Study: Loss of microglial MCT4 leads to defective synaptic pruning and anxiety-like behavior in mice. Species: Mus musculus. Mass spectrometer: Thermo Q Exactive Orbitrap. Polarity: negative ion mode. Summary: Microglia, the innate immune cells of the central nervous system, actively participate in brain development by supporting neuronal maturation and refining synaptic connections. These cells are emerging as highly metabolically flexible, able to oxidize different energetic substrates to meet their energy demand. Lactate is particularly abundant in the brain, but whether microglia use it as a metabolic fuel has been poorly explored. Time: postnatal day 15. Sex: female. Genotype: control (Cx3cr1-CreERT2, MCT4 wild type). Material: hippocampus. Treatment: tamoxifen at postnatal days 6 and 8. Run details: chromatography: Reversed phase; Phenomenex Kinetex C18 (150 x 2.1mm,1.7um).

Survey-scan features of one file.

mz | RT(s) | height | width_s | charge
213.025 | 105 | 6.6e4 | 3 | -
158.911 | 105 | 6.1e4 | 6 | -
115.039 | 105 | 5.8e4 | 26 | -
160.910 | 105 | 5.2e4 | 6 | -
226.996 | 105 | 1.2e4 | 6 | -
100.990 | 105 | 1.1e4 | 5 | -
116.920 | 105 | 9.8e3 | 10 | -
247.137 | 105 | 9.3e3 | 3 | -
158.125 | 105 | 8.0e3 | 22 | -
197.117 | 105 | 7.3e3 | 5 | -
194.988 | 105 | 6.4e3 | 7 | -
255.087 | 105 | 9.8e4 | 2 | -
241.144 | 105 | 6.4e4 | 3 | -
157.068 | 105 | 6.3e4 | 4 | -
134.893 | 105 | 5.4e4 | 5 | -
123.055 | 105 | 3.4e4 | 28 | -
315.181 | 105 | 3.1e4 | 2 | -
159.083 | 105 | 1.7e4 | 4 | -
235.100 | 105 | 1.7e4 | 4 | -
118.931 | 105 | 1.5e4 | 8 | -
136.890 | 105 | 1.5e4 | 5 | -
127.075 | 105 | 1.3e4 | 16 | -
185.081 | 105 | 1.2e4 | 11 | -
141.054 | 105 | 1.2e4 | 15 | -
159.047 | 105 | 8.4e3 | 2 | -
141.984 | 105 | 5.4e3 | 4 | -
114.935 | 106 | 5.7e4 | 5 | -
269.139 | 106 | 4.8e4 | 2 | -
221.085 | 106 | 1.4e4 | 3 | -
253.111 | 106 | 1.3e4 | 3 | -
285.133 | 106 | 1.2e4 | 5 | -
227.122 | 106 | 1.2e4 | 4 | -
211.046 | 106 | 7.4e3 | 2 | -
114.933 | 106 | 4.8e4 | 13 | -
199.133 | 106 | 3.8e4 | 3 | -
177.094 | 106 | 1.6e4 | 4 | -
185.154 | 106 | 1.5e4 | 27 | -
99.044 | 106 | 1.3e4 | 18 | -
180.972 | 106 | 9.0e3 | 5 | -
219.175 | 106 | 8.9e3 | 57 | -
203.056 | 106 | 5.9e3 | 2 | -
245.103 | 106 | 5.8e3 | 6 | -
240.160 | 107 | 6.9e4 | 3 | 1
339.002 | 107 | 3.5e4 | 4 | -
249.153 | 107 | 3.1e4 | 2 | -
163.078 | 107 | 2.4e4 | 4 | -
223.045 | 107 | 2.4e4 | 6 | -
225.007 | 107 | 1.9e4 | 2 | -
287.063 | 107 | 1.7e4 | 2 | -
209.111 | 107 | 1.5e4 | 5 | -
211.133 | 107 | 1.3e4 | 4 | -
243.017 | 107 | 1.1e4 | 3 | -
261.025 | 107 | 1.0e4 | 11 | -
159.065 | 107 | 9.8e3 | 10 | -
226.986 | 107 | 9.7e3 | 4 | -
261.152 | 107 | 8.9e3 | 2 | -
125.059 | 107 | 8.6e3 | 11 | -
273.134 | 107 | 7.5e3 | 6 | -
134.951 | 107 | 7.3e3 | 2 | -
307.065 | 107 | 5.6e4 | 4 | -
223.100 | 107 | 5.4e4 | 5 | -
118.925 | 107 | 5.1e4 | 8 | -
175.079 | 107 | 5.0e4 | 4 | -
187.133 | 107 | 4.7e4 | 4 | -
119.033 | 107 | 4.1e4 | 15 | -
276.053 | 107 | 3.3e4 | 6 | -
93.000 | 107 | 2.7e4 | 6 | -
367.031 | 107 | 2.7e4 | 4 | -
209.085 | 107 | 2.6e4 | 5 | -
213.149 | 107 | 2.2e4 | 4 | -
321.080 | 107 | 2.0e4 | 4 | -
205.106 | 107 | 1.4e4 | 12 | -
155.070 | 107 | 1.4e4 | 13 | -
215.092 | 107 | 1.2e4 | 15 | -
128.052 | 107 | 1.2e4 | 9 | -
137.023 | 107 | 1.1e4 | 11 | -
380.050 | 107 | 1.1e4 | 3 | -
347.046 | 107 | 1.0e4 | 9 | -
381.047 | 107 | 9.9e3 | 2 | -
355.028 | 107 | 9.5e3 | 2 | -
142.050 | 107 | 9.3e3 | 26 | -
122.974 | 107 | 9.0e3 | 4 | -
122.023 | 107 | 8.0e3 | 15 | -
129.018 | 107 | 7.9e3 | 8 | -
139.039 | 107 | 7.8e3 | 4 | -
171.065 | 107 | 6.7e3 | 8 | -
345.049 | 108 | 9.1e4 | 9 | -
363.060 | 108 | 8.9e4 | 3 | 1
243.160 | 108 | 6.5e4 | 2 | -
162.099 | 108 | 2.5e4 | 8 | -
100.932 | 108 | 2.5e4 | 8 | -
139.075 | 108 | 1.7e4 | 4 | -
243.071 | 108 | 1.6e4 | 5 | -
278.051 | 108 | 1.5e4 | 6 | -
141.091 | 108 | 1.4e4 | 15 | -
242.985 | 108 | 1.3e4 | 18 | -
279.048 | 108 | 1.1e4 | 5 | -
329.160 | 108 | 1.0e4 | 2 | -
237.116 | 108 | 1.0e4 | 5 | -
257.102 | 108 | 9.0e3 | 5 | -
410.986 | 108 | 8.7e3 | 5 | -
331.140 | 108 | 8.6e3 | 3 | -
255.160 | 108 | 7.8e3 | 3 | -
377.021 | 108 | 1.1e5 | 4 | 1
377.076 | 108 | 4.9e4 | 3 | 1
353.031 | 108 | 2.2e4 | 4 | -
436.988 | 108 | 1.7e4 | 2 | -
353.070 | 108 | 1.1e4 | 5 | -
425.130 | 108 | 1.1e4 | 4 | -
150.001 | 108 | 7.3e3 | 3 | -
359.065 | 108 | 8.5e4 | 9 | -
267.072 | 108 | 7.2e4 | 6 | -
76.968 | 108 | 5.5e4 | 6 | -
146.023 | 108 | 4.9e4 | 5 | -
353.233 | 108 | 4.9e4 | 1 | -
152.967 | 108 | 4.8e4 | 6 | -
281.088 | 108 | 3.1e4 | 6 | -
503.108 | 108 | 2.9e4 | 4 | 1
253.144 | 108 | 2.4e4 | 2 | -
201.149 | 108 | 1.9e4 | 4 | -
201.113 | 108 | 1.8e4 | 3 | -
71.271 | 108 | 1.3e4 | 6 | -
102.955 | 108 | 1.1e4 | 13 | -
74.775 | 108 | 1.0e4 | 5 | -
289.077 | 108 | 8.5e3 | 2 | -
391.017 | 108 | 7.6e3 | 3 | -
367.085 | 108 | 7.3e3 | 4 | -
289.129 | 108 | 7.1e3 | 7 | -
133.990 | 108 | 6.6e3 | 7 | -
74.989 | 108 | 6.5e3 | 2 | -
369.035 | 109 | 6.1e4 | 5 | 1
383.051 | 109 | 6.0e4 | 4 | -
256.959 | 109 | 3.8e4 | 17 | -
307.052 | 109 | 2.7e4 | 5 | 1
178.948 | 109 | 2.1e4 | 6 | -
409.988 | 109 | 1.8e4 | 5 | -
321.068 | 109 | 1.6e4 | 3 | -
227.165 | 109 | 1.2e4 | 5 | -
419.977 | 109 | 1.2e4 | 3 | -
132.959 | 109 | 1.1e4 | 6 | -
132.943 | 109 | 9.7e3 | 4 | -
361.062 | 109 | 8.5e3 | 9 | -
123.044 | 109 | 7.7e3 | 11 | -
517.071 | 109 | 7.3e3 | 3 | -
208.939 | 109 | 5.6e4 | 7 | -
332.945 | 109 | 4.9e4 | 4 | -
351.915 | 109 | 4.5e4 | 4 | -
360.976 | 109 | 3.0e4 | 3 | -
485.974 | 109 | 2.5e4 | 2 | 1
471.958 | 109 | 2.2e4 | 3 | -
295.137 | 109 | 1.9e4 | 2 | -
518.069 | 109 | 1.9e4 | 3 | -
147.920 | 109 | 1.5e4 | 5 | -
322.886 | 109 | 1.5e4 | 4 | -
470.960 | 109 | 1.5e4 | 3 | -
499.990 | 109 | 1.4e4 | 2 | -
188.009 | 109 | 1.4e4 | 5 | -
134.955 | 109 | 1.3e4 | 5 | -
342.891 | 109 | 1.2e4 | 4 | -
498.992 | 109 | 1.2e4 | 2 | -
265.093 | 109 | 1.1e4 | 5 | -
429.001 | 109 | 1.0e4 | 5 | -
210.937 | 109 | 9.6e3 | 4 | -
387.882 | 109 | 9.3e3 | 3 | -
489.931 | 109 | 8.2e3 | 2 | -
121.914 | 109 | 7.0e3 | 6 | -
342.997 | 110 | 9.2e4 | 4 | 1
193.926 | 110 | 7.8e4 | 7 | -
176.969 | 110 | 7.2e4 | 5 | -
357.013 | 110 | 5.7e4 | 4 | 1
323.030 | 110 | 4.4e4 | 5 | -
206.979 | 110 | 4.2e4 | 4 | -
318.929 | 110 | 4.1e4 | 4 | -
346.960 | 110 | 4.0e4 | 3 | -
337.900 | 110 | 3.7e4 | 4 | -
365.931 | 110 | 3.6e4 | 3 | -
192.964 | 110 | 3.5e4 | 5 | -
397.066 | 110 | 3.5e4 | 4 | 1
350.917 | 110 | 3.5e4 | 4 | -
242.078 | 110 | 3.5e4 | 6 | -
297.065 | 110 | 3.2e4 | 7 | -
364.933 | 110 | 3.1e4 | 3 | -
379.947 | 110 | 3.1e4 | 3 | -
151.951 | 110 | 3.1e4 | 5 | -
270.975 | 110 | 3.0e4 | 7 | -
271.940 | 110 | 3.0e4 | 5 | -
130.963 | 110 | 2.9e4 | 4 | -
337.045 | 110 | 2.9e4 | 3 | -
164.926 | 110 | 2.8e4 | 6 | -
137.939 | 110 | 2.4e4 | 9 | -
178.942 | 110 | 2.3e4 | 7 | -
378.949 | 110 | 2.0e4 | 3 | -
304.914 | 110 | 1.8e4 | 3 | -
148.917 | 110 | 1.7e4 | 5 | -
275.929 | 110 | 1.7e4 | 5 | -
126.904 | 110 | 1.7e4 | 10 | -
174.055 | 110 | 1.7e4 | 2 | -
327.878 | 110 | 1.6e4 | 4 | -
298.011 | 110 | 1.6e4 | 3 | -
352.913 | 110 | 1.6e4 | 2 | -
484.976 | 110 | 1.5e4 | 3 | -
366.928 | 110 | 1.5e4 | 3 | -
408.990 | 110 | 1.4e4 | 6 | -
338.897 | 110 | 1.4e4 | 4 | -
161.936 | 110 | 1.4e4 | 5 | -
288.947 | 110 | 1.3e4 | 17 | -
504.945 | 110 | 1.2e4 | 3 | -
297.013 | 110 | 1.2e4 | 2 | -
503.947 | 110 | 1.1e4 | 2 | -
331.971 | 110 | 1.0e4 | 3 | -
133.941 | 110 | 1.0e4 | 6 | -
243.078 | 110 | 9.9e3 | 5 | -
313.862 | 110 | 9.6e3 | 4 | -
446.140 | 110 | 9.1e3 | 4 | -
297.082 | 110 | 7.8e3 | 14 | -
317.036 | 110 | 7.7e3 | 5 | -
317.976 | 110 | 6.4e3 | 3 | -
423.005 | 110 | 6.1e3 | 4 | -
149.936 | 110 | 8.8e4 | 6 | -
324.044 | 110 | 8.7e4 | 5 | -
90.932 | 110 | 7.7e4 | 6 | -
238.968 | 110 | 6.5e4 | 5 | -
162.933 | 110 | 5.3e4 | 6 | -
257.924 | 110 | 5.2e4 | 7 | -
89.924 | 110 | 4.8e4 | 5 | -
146.922 | 110 | 4.4e4 | 5 | -
283.137 | 110 | 4.2e4 | 2 | -
310.028 | 110 | 4.1e4 | 6 | -
135.044 | 110 | 3.3e4 | 4 | -
91.930 | 110 | 3.2e4 | 6 | -
119.961 | 110 | 3.0e4 | 5 | -
106.927 | 110 | 2.9e4 | 8 | -
178.965 | 110 | 2.9e4 | 6 | -
336.902 | 110 | 2.7e4 | 5 | -
162.953 | 110 | 2.6e4 | 6 | -
125.899 | 110 | 2.6e4 | 5 | -
284.990 | 110 | 2.5e4 | 6 | -
102.932 | 110 | 2.4e4 | 5 | -
194.923 | 110 | 2.0e4 | 7 | -
191.983 | 110 | 1.9e4 | 3 | -
289.945 | 110 | 1.8e4 | 6 | -
224.953 | 110 | 1.8e4 | 5 | -
374.992 | 110 | 1.6e4 | 2 | -
91.920 | 110 | 1.6e4 | 7 | -
274.932 | 110 | 1.4e4 | 17 | -
299.006 | 110 | 1.4e4 | 4 | -
393.962 | 110 | 1.4e4 | 3 | -
238.975 | 110 | 1.4e4 | 3 | -
328.875 | 110 | 1.4e4 | 3 | -
240.968 | 110 | 1.3e4 | 6 | -
478.293 | 110 | 1.2e4 | 8 | -
269.175 | 110 | 1.2e4 | 5 | -
314.860 | 110 | 1.1e4 | 4 | -
104.927 | 110 | 1.1e4 | 6 | -
392.965 | 110 | 1.1e4 | 3 | -
490.929 | 110 | 1.0e4 | 2 | -
356.907 | 110 | 1.0e4 | 3 | -
423.027 | 110 | 1.0e4 | 3 | -
117.946 | 110 | 1.0e4 | 5 | -
309.905 | 110 | 9.8e3 | 4 | -
170.027 | 110 | 9.4e3 | 3 | -
260.902 | 110 | 9.1e3 | 4 | -
166.923 | 110 | 9.0e3 | 4 | -
227.201 | 110 | 8.7e3 | 23 | -
246.886 | 110 | 8.6e3 | 23 | -
231.978 | 110 | 7.9e3 | 3 | -
351.217 | 110 | 3.7e4 | 2 | -
182.988 | 110 | 1.5e4 | 3 | -
323.884 | 110 | 1.4e4 | 4 | -
303.961 | 110 | 1.3e4 | 5 | -
116.948 | 110 | 1.3e4 | 4 | -
113.059 | 110 | 1.1e4 | 18 | -
148.938 | 110 | 9.0e3 | 5 | -
326.880 | 110 | 7.8e3 | 4 | -
180.939 | 110 | 7.3e3 | 6 | -
135.944 | 111 | 6.8e4 | 9 | -
221.132 | 111 | 4.6e4 | 10 | -
225.061 | 111 | 4.4e4 | 2 | -
309.153 | 111 | 4.0e4 | 2 | -
241.180 | 111 | 1.5e4 | 3 | -
238.102 | 111 | 1.3e4 | 9 | -
302.963 | 111 | 1.2e4 | 6 | -
175.951 | 111 | 1.2e4 | 8 | -
552.330 | 111 | 8.6e3 | 3 | -
134.864 | 111 | 8.1e3 | 6 | -
208.945 | 111 | 7.8e3 | 4 | -
219.175 | 111 | 6.7e3 | 6 | -
458.957 | 111 | 6.5e3 | 3 | -
313.114 | 111 | 3.8e4 | 9 | -
588.330 | 111 | 1.4e4 | 3 | -
209.109 | 112 | 1.4e4 | 5 | -
147.945 | 112 | 1.2e4 | 9 | -
298.121 | 112 | 1.1e4 | 7 | -
602.346 | 112 | 1.0e4 | 3 | -
538.314 | 112 | 9.9e3 | 4 | -
207.114 | 112 | 9.4e3 | 5 | -
219.087 | 112 | 8.6e3 | 10 | -
232.869 | 112 | 7.8e3 | 3 | -
301.129 | 112 | 7.5e3 | 4 | -
183.897 | 112 | 6.5e3 | 5 | -
215.913 | 112 | 5.8e3 | 3 | -
329.160 | 112 | 5.1e3 | 4 | -
295.085 | 112 | 7.4e4 | 13 | -
253.093 | 112 | 5.6e4 | 9 | -
125.899 | 112 | 4.2e4 | 6 | -
323.168 | 112 | 3.2e4 | 2 | -
436.283 | 112 | 2.8e4 | 5 | -
283.191 | 112 | 2.6e4 | 6 | -
135.970 | 112 | 2.2e4 | 17 | -
238.097 | 112 | 1.8e4 | 9 | -
127.896 | 112 | 1.8e4 | 6 | -
346.049 | 112 | 1.8e4 | 9 | -
257.175 | 112 | 1.6e4 | 2 | -
211.127 | 112 | 1.4e4 | 10 | -
251.112 | 112 | 1.3e4 | 12 | -
540.330 | 112 | 1.2e4 | 8 | -
329.233 | 112 | 1.2e4 | 1 | -
241.038 | 112 | 1.1e4 | 3 | -
153.922 | 112 | 1.1e4 | 8 | -
305.032 | 112 | 1.1e4 | 6 | -
452.278 | 112 | 9.6e3 | 11 | -
582.377 | 112 | 9.0e3 | 13 | -
284.104 | 112 | 9.0e3 | 10 | -
116.919 | 112 | 8.2e3 | 5 | -
158.126 | 112 | 7.1e3 | 6 | -
555.272 | 113 | 5.9e4 | 1 | -
379.155 | 113 | 2.1e4 | 2 | -
187.097 | 113 | 5.7e3 | 8 | -
279.163 | 113 | 3.9e4 | 3 | -
297.119 | 113 | 9.9e4 | 10 | -
138.018 | 113 | 8.6e4 | 3 | -
597.304 | 113 | 7.1e4 | 1 | -
208.104 | 113 | 5.5e4 | 10 | -
151.039 | 113 | 4.8e4 | 2 | -
337.184 | 113 | 2.7e4 | 2 | -
360.065 | 113 | 1.7e4 | 8 | -
267.109 | 113 | 1.7e4 | 13 | -
273.075 | 113 | 1.5e4 | 6 | -
371.083 | 113 | 1.1e4 | 13 | -
403.252 | 113 | 8.9e3 | 9 | -
349.204 | 113 | 7.7e3 | 4 | -
273.134 | 113 | 7.2e3 | 9 | -
359.171 | 113 | 6.9e3 | 9 | -
133.990 | 113 | 6.5e3 | 10 | -
353.199 | 114 | 1.0e5 | 2 | 1
199.133 | 114 | 3.3e4 | 2 | -
183.010 | 114 | 3.0e4 | 5 | -
522.283 | 114 | 2.0e4 | 2 | -
105.959 | 114 | 1.9e4 | 19 | -
163.839 | 114 | 1.5e4 | 5 | -
393.171 | 114 | 1.3e4 | 2 | -
165.836 | 114 | 1.2e4 | 3 | -
132.866 | 114 | 1.1e4 | 10 | -
268.192 | 114 | 1.1e4 | 9 | -
190.858 | 114 | 9.5e3 | 4 | -
332.174 | 114 | 9.3e3 | 2 | -
192.855 | 114 | 6.9e3 | 3 | -
88.039 | 114 | 5.1e3 | 3 | -
150.001 | 114 | 4.9e4 | 2 | -
291.160 | 114 | 1.2e4 | 2 | -
168.029 | 114 | 8.5e3 | 2 | -
211.133 | 114 | 8.4e3 | 4 | -
357.086 | 114 | 5.0e3 | 7 | -
345.155 | 114 | 4.7e3 | 6 | -
225.113 | 114 | 4.7e3 | 6 | -
307.194 | 115 | 4.6e4 | 3 | 1
708.347 | 115 | 2.2e4 | 3 | 3
462.299 | 115 | 1.8e4 | 5 | -
407.187 | 115 | 9.9e3 | 2 | -
564.330 | 115 | 8.1e3 | 4 | -
236.096 | 115 | 6.2e3 | 10 | -
578.345 | 115 | 4.6e3 | 2 | -
337.205 | 116 | 5.7e4 | 2 | -
524.299 | 116 | 2.2e4 | 3 | -
152.034 | 116 | 2.0e4 | 3 | -
417.211 | 116 | 1.9e4 | 3 | -
215.165 | 116 | 1.8e4 | 6 | -
269.175 | 116 | 5.2e3 | 3 | -
158.060 | 117 | 9.0e4 | 2 | -
321.210 | 117 | 3.9e4 | 2 | -
816.577 | 117 | 6.6e3 | 11 | 1
407.283 | 117 | 4.1e3 | 11 | -
429.180 | 117 | 7.8e4 | 10 | 1
357.122 | 117 | 6.8e4 | 9 | 1
282.207 | 117 | 5.8e4 | 6 | 1
221.103 | 117 | 3.5e4 | 15 | -
329.288 | 117 | 2.5e4 | 12 | 1
311.117 | 117 | 2.3e4 | 11 | -
125.899 | 117 | 2.0e4 | 4 | -
776.544 | 117 | 2.0e4 | 8 | 1
790.560 | 117 | 1.7e4 | 8 | 1
815.542 | 117 | 1.7e4 | 9 | -
832.513 | 117 | 1.4e4 | 7 | -
805.579 | 117 | 1.3e4 | 9 | -
747.565 | 117 | 1.3e4 | 12 | 1
489.146 | 117 | 1.3e4 | 11 | -
761.581 | 117 | 1.2e4 | 8 | -
296.085 | 117 | 1.2e4 | 8 | -
854.497 | 117 | 1.1e4 | 7 | -
608.320 | 117 | 1.1e4 | 3 | -
